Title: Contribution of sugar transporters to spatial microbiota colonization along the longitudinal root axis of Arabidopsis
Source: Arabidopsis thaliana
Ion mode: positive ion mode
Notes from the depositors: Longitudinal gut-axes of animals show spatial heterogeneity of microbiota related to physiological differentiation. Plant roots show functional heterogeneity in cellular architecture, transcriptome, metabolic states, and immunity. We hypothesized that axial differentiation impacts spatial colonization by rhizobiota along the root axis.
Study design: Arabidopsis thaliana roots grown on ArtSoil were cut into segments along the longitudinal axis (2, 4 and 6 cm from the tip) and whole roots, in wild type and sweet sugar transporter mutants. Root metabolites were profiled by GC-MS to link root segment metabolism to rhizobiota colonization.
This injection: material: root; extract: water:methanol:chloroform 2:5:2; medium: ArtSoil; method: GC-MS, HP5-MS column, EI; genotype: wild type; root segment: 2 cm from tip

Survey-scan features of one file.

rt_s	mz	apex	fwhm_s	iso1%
1324	361.174	1.9e5	2	31
1324	73.048	1.4e5	4	9
1324	217.107	4.7e4	2	26
1324	169.071	2.8e4	2	15
1324	271.122	2.4e4	2	23
1365	355.076	3.6e4	3	34
1365	429.096	3.2e4	3	43
1365	221.088	2.6e4	3	22
1390	382.365	7.4e4	2	30
1390	129.075	5.1e4	2	17
1390	343.340	4.9e4	2	25
1390	472.416	3.7e4	2	37
1390	367.341	2.7e4	2	31
1401	83.087	1.1e5	2	7
1401	394.365	1.0e5	2	30
1401	484.416	9.2e4	2	41
1401	129.075	7.3e4	2	16
1401	255.214	6.9e4	2	23
1401	81.071	5.3e4	2	9
1401	159.119	4.0e4	2	-
1401	69.071	3.8e4	2	8
1401	133.103	3.7e4	2	18
1401	105.071	3.7e4	2	16
1401	145.103	3.6e4	2	-
1401	147.116	3.6e4	2	14
1401	79.051	3.5e4	2	-
1401	119.087	3.4e4	2	-
1401	91.056	3.2e4	2	-
1401	379.341	3.2e4	2	31
1401	95.087	2.8e4	2	-
1401	93.071	2.8e4	2	-
1401	107.087	2.7e4	2	-
1401	253.198	2.6e4	2	-
1401	355.340	2.5e4	2	25
1401	213.166	2.3e4	2	-
1413	355.075	2.5e4	3	36
1424	396.380	3.7e5	2	31
1424	357.356	2.3e5	2	26
1424	129.074	2.3e5	2	15
1424	486.431	1.8e5	2	41
1424	73.048	1.6e5	2	8
1424	381.356	1.3e5	2	31
1424	75.028	1.2e5	3	-
1424	95.087	9.3e4	2	9
1424	145.103	8.9e4	2	-
1424	119.087	8.4e4	2	-
1424	121.103	8.4e4	2	17
1424	105.071	8.3e4	2	-
1424	255.213	8.0e4	2	23
1424	81.071	7.8e4	2	9
1424	107.087	7.5e4	2	-
1424	356.347	6.9e4	2	-
1424	91.055	6.1e4	2	-
1424	159.119	6.0e4	2	-
1424	133.102	6.0e4	2	-
1424	147.117	5.9e4	2	-
1424	93.071	5.6e4	2	-
1424	79.053	5.6e4	2	10
1424	161.134	5.6e4	2	-
1424	109.102	5.5e4	2	13
1424	131.086	5.3e4	2	-
1424	160.126	4.7e4	2	-
1424	163.150	4.6e4	2	14
1424	143.089	4.5e4	2	-
1424	471.406	4.4e4	2	40
1424	135.118	4.3e4	2	-
1424	275.276	4.3e4	2	22
1424	69.071	4.2e4	2	8
1424	213.166	4.0e4	2	-
1424	120.094	3.9e4	2	-
1424	149.134	3.8e4	2	15
1424	67.055	3.7e4	2	9
1424	173.134	3.6e4	2	-
1424	217.197	3.1e4	2	18
1424	117.071	3.1e4	2	-
1424	71.086	3.0e4	2	7
1424	203.181	2.7e4	2	20
1424	123.118	2.6e4	2	11
1424	146.109	2.6e4	2	-
1424	157.103	2.5e4	2	-
1424	175.150	2.4e4	2	19
1424	155.090	2.4e4	2	-
1425	83.086	2.4e4	2	11
